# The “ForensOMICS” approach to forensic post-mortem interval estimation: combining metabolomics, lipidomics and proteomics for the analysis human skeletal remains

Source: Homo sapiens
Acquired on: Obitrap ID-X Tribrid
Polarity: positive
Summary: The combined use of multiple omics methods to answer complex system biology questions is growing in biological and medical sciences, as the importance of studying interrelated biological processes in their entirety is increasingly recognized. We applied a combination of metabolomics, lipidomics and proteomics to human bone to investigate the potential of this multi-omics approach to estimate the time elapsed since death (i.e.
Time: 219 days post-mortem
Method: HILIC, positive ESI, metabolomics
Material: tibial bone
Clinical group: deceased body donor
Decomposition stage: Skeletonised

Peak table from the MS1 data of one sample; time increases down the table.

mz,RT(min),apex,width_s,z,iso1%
128.0190,13.45,8.2e4,7,-,-
220.9342,13.47,7.8e4,22,-,-
226.8906,13.47,5.3e4,27,-,-
204.9087,13.47,4.4e4,13,-,-
222.9193,13.47,3.4e4,28,-,-
294.8779,13.48,4.0e4,24,-,-
356.8487,13.51,4.0e4,8,-,-
350.8923,13.52,1.1e5,8,-,-
306.8714,13.52,3.3e4,7,-,-
386.8639,13.53,3.9e4,2,-,-
127.9814,13.53,3.5e4,4,-,-
112.9780,13.54,1.3e5,2,-,-
391.8586,13.54,6.3e4,29,-,-
740.7044,13.54,5.9e4,15,-,-
458.8557,13.54,5.4e4,14,-,-
143.9586,13.55,1.9e5,2,-,-
452.3214,13.55,1.5e5,3,1,34
350.8316,13.55,4.5e4,20,-,-
218.9743,13.56,1.8e5,39,-,-
162.0071,13.56,8.7e4,17,-,-
288.9188,13.56,8.6e4,12,-,-
225.9110,13.56,6.5e4,10,-,-
383.3995,13.56,4.1e4,7,-,-
625.3038,13.56,3.9e4,7,-,-
777.5422,13.56,3.5e4,3,-,-
214.9290,13.56,3.4e4,3,-,-
125.9948,13.56,3.1e4,7,-,-
275.8871,13.57,2.5e5,10,-,-
316.9136,13.57,1.8e5,10,-,-
471.7951,13.57,1.8e5,5,-,-
365.3889,13.57,1.6e5,6,-,-
345.8787,13.57,1.6e5,7,1,35
430.3673,13.57,1.4e5,7,2,38
669.7691,13.57,1.3e5,5,-,-
374.3941,13.57,1.3e5,7,-,-
392.8152,13.57,1.2e5,10,-,-
236.9206,13.57,1.2e5,8,-,-
247.8922,13.57,1.1e5,10,-,-
578.7909,13.57,1.0e5,14,-,-
239.9661,13.57,1.0e5,16,-,-
453.7848,13.57,9.0e4,7,-,-
161.9692,13.57,8.8e4,5,-,-
331.8445,13.57,8.8e4,10,-,-
275.9118,13.57,8.8e4,9,-,-
309.4146,13.57,8.7e4,6,-,-
265.9027,13.57,6.9e4,10,-,-
147.9894,13.57,6.3e4,8,-,-
690.2824,13.57,6.1e4,5,-,-
476.8322,13.57,6.0e4,5,-,-
403.8746,13.57,5.4e4,9,-,-
929.6840,13.57,5.4e4,6,1,52
522.7726,13.57,5.0e4,9,-,-
801.7245,13.57,4.8e4,3,-,-
346.8705,13.57,4.5e4,9,-,-
234.9319,13.57,4.5e4,5,-,-
329.9278,13.57,4.4e4,5,-,-
417.3677,13.57,4.2e4,8,-,-
482.3458,13.57,4.2e4,5,-,-
670.2702,13.57,3.7e4,6,-,-
450.8807,13.57,3.7e4,7,-,-
439.8735,13.57,3.6e4,4,-,-
656.7690,13.57,3.4e4,4,-,-
277.9473,13.57,3.4e4,9,-,-
273.9163,13.58,2.4e5,3,-,-
250.9382,13.58,2.2e5,10,-,-
293.8976,13.58,2.1e5,10,-,-
186.9806,13.58,1.8e5,5,-,-
405.8453,13.58,1.7e5,10,-,-
348.8681,13.58,1.7e5,7,-,-
799.7262,13.58,1.2e5,4,-,-
185.0230,13.58,1.2e5,10,-,-
250.9004,13.58,1.1e5,3,-,-
145.9541,13.58,1.1e5,3,-,-
142.9909,13.58,7.1e4,10,-,-
249.9164,13.58,6.6e4,10,-,-
380.8588,13.58,5.4e4,6,-,-
173.4625,13.58,4.9e4,4,-,-
251.9119,13.58,4.8e4,3,-,-
163.0023,13.58,4.6e4,11,-,-
234.8854,13.58,4.3e4,9,-,-
216.9502,13.58,4.1e4,11,-,-
542.7903,13.58,3.9e4,7,-,-
868.6976,13.58,3.1e4,6,-,-
259.9367,13.59,2.4e5,7,-,-
864.7049,13.59,2.1e5,7,1,26
129.9810,13.59,2.1e5,10,-,-
492.8434,13.59,2.0e5,7,-,-
478.8258,13.59,1.6e5,8,-,-
439.3727,13.59,1.5e5,7,-,-
994.6628,13.59,1.4e5,7,-,-
560.3245,13.59,1.4e5,6,-,-
483.8381,13.59,1.3e5,5,-,-
539.8112,13.59,1.2e5,5,-,-
380.8967,13.59,1.0e5,8,-,-
318.8757,13.59,9.8e4,21,-,-
608.7837,13.59,9.6e4,6,-,-
389.8955,13.59,8.3e4,8,-,-
548.8170,13.59,8.0e4,6,-,-
504.3519,13.59,7.7e4,7,-,-
610.7468,13.59,7.5e4,18,-,-
186.0182,13.59,5.2e4,10,-,-
996.6594,13.59,4.8e4,6,-,-
605.2919,13.59,4.5e4,5,-,-
738.7403,13.59,4.4e4,11,-,-
622.8007,13.59,4.3e4,7,-,-
607.7676,13.59,4.2e4,9,-,-
755.2611,13.59,4.0e4,6,-,-
300.4091,13.59,3.9e4,9,-,-
328.8974,13.59,3.5e4,9,-,-
140.9168,13.59,3.4e4,8,-,-
671.7657,13.59,3.3e4,6,-,-
418.8595,13.60,1.1e5,7,-,-
427.8646,13.60,1.0e5,4,-,-
515.8592,13.60,1.0e5,7,-,-
296.9701,13.60,1.0e5,6,-,-
403.9124,13.60,9.3e4,7,-,-
366.8790,13.60,8.7e4,7,-,-
274.9494,13.60,7.5e4,7,-,-
154.0047,13.60,6.6e4,13,-,-
126.9830,13.60,5.7e4,10,-,-
171.0054,13.60,5.6e4,11,-,-
325.9161,13.60,5.6e4,31,-,-
103.9553,13.60,4.7e4,41,-,-
623.9536,13.60,4.3e4,9,-,-
133.9759,13.60,4.0e4,11,-,-
423.8557,13.60,3.8e4,10,-,-
638.4709,13.60,3.7e4,6,-,-
495.3462,13.61,1.6e5,6,-,-
307.9055,13.61,1.1e5,28,-,-
195.9584,13.61,7.0e4,59,-,-
126.3853,13.61,4.8e4,7,-,-
125.5882,13.61,4.5e4,7,-,-
372.8718,13.61,4.4e4,10,-,-
562.3212,13.61,3.5e4,4,-,-
448.8339,13.62,1.4e5,20,-,-
127.9819,13.62,1.2e5,9,-,-
320.9225,13.62,4.6e4,7,-,-
498.7998,13.62,4.0e4,15,-,-
284.8896,13.62,3.9e4,14,-,-
588.8130,13.62,3.8e4,8,-,-
711.5046,13.62,3.7e4,6,-,-
102.9700,13.63,1.5e5,11,-,-
461.8028,13.63,1.4e5,12,-,-
591.7601,13.63,6.3e4,11,-,-
492.8057,13.63,4.9e4,9,-,-
721.7178,13.64,4.6e4,13,-,-
318.4198,13.64,4.2e4,7,-,-
349.8553,13.64,4.2e4,11,-,-
498.3239,13.64,3.3e4,7,-,-
377.3721,13.64,3.2e4,10,-,-
177.9478,13.65,8.5e4,12,-,-
173.4603,13.65,7.6e4,10,-,-
409.8539,13.65,6.4e4,8,-,-
480.7894,13.65,6.1e4,20,-,-
734.0191,13.65,4.0e4,5,-,-
755.5295,13.65,3.7e4,6,-,-
409.8687,13.65,3.3e4,25,-,-
792.0604,13.67,4.5e4,9,-,-
140.9955,13.69,1.6e5,5,-,-
303.8833,13.69,1.5e5,5,-,-
141.9830,13.69,1.4e5,5,-,-
140.9614,13.69,5.7e4,3,-,-
521.8155,13.69,4.3e4,21,-,-
789.7055,13.70,3.4e4,9,-,-
542.8199,13.72,1.7e5,22,-,-
672.7778,13.72,9.0e4,17,-,-
102.9700,13.73,9.5e4,2,-,-
802.7356,13.73,4.3e4,16,-,-
516.8208,13.74,6.3e4,22,-,-
708.7486,13.74,5.1e4,16,-,-
646.7784,13.74,4.3e4,12,-,-
529.7897,13.74,3.7e4,28,-,-
336.8862,13.74,3.3e4,24,-,-
112.9782,13.75,8.6e4,10,-,-
368.8425,13.75,4.1e4,24,-,-
557.9138,13.75,3.4e4,12,-,-
399.8323,13.75,3.1e4,6,-,-
102.9700,13.76,8.1e4,5,-,-
125.9814,13.76,3.4e4,4,-,-
118.0860,13.83,1.7e5,7,-,-
480.8499,13.83,7.4e4,38,-,-
610.8071,13.84,4.8e4,17,-,-
418.8192,13.84,4.2e4,43,-,-
130.1588,13.87,2.3e5,28,-,-
548.7768,13.87,3.8e4,25,-,-
121.9659,13.88,8.8e4,7,-,-
386.8639,13.88,7.3e4,38,-,-
521.3351,13.88,4.1e4,14,-,-
454.8508,13.88,3.9e4,58,-,-
682.4962,13.91,4.2e4,6,-,-
130.1588,14.00,2.1e5,13,-,-
126.9893,14.00,1.2e5,29,-,-
579.9273,14.00,4.2e4,8,-,-
288.8609,14.00,3.3e4,45,-,-
300.9150,14.06,4.6e4,53,-,-
130.1588,14.12,1.8e5,5,1,12
121.9659,14.12,8.0e4,17,-,-
118.0860,14.13,1.9e5,28,-,-
329.8874,14.24,4.0e4,63,-,-
130.1587,14.34,2.1e5,7,-,-
